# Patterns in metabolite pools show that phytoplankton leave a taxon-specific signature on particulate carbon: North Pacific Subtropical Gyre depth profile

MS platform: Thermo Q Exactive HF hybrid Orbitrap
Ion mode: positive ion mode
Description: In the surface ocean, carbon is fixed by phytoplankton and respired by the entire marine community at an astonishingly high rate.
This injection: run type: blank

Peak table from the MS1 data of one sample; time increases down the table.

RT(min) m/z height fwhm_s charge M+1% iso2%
0.70 667.862 3.5e5 2 - - -
0.70 533.397 3.2e5 2 2 61 -
0.70 837.831 3.1e5 2 - - -
0.70 372.047 3.0e5 3 - - -
0.70 641.860 2.5e5 2 - - -
0.70 836.822 2.5e5 2 - - -
0.70 222.626 2.5e5 4 - - -
0.70 777.834 2.0e5 2 - - -
0.70 743.841 1.9e5 2 - - -
0.70 677.918 1.9e5 2 - - -
0.70 414.940 1.8e5 2 - - -
0.70 165.089 1.8e5 6 - - -
0.70 879.816 1.6e5 1 - - -
0.70 745.906 1.6e5 2 - - -
0.70 183.099 1.5e5 6 - - -
0.70 786.826 1.5e5 2 - - -
0.70 209.079 1.5e5 3 - - -
0.70 619.358 1.3e5 2 - - -
0.70 129.052 6.0e5 5 - - -
0.70 252.067 5.8e5 4 - - -
0.70 123.053 4.9e5 3 - - -
0.70 185.042 4.7e5 5 - - -
0.70 632.861 4.7e5 3 - - -
0.70 157.047 4.7e5 6 - - -
0.70 446.888 3.9e5 2 - - -
0.70 633.869 3.8e5 2 - - -
0.70 171.063 3.5e5 6 - - -
0.70 700.848 3.5e5 2 - - -
0.70 473.956 3.3e5 3 - - -
0.70 871.825 2.8e5 2 - - -
0.70 310.913 2.8e5 2 - - -
0.70 531.887 2.7e5 2 - - -
0.70 768.835 2.7e5 2 - - -
0.70 599.875 2.6e5 2 - - -
0.70 514.876 2.6e5 2 - - -
0.70 803.838 2.5e5 2 - - -
0.70 582.863 2.5e5 2 - - -
0.70 609.931 2.4e5 2 - - -
0.70 676.857 2.4e5 2 - - -
0.70 124.037 2.3e5 6 - - -
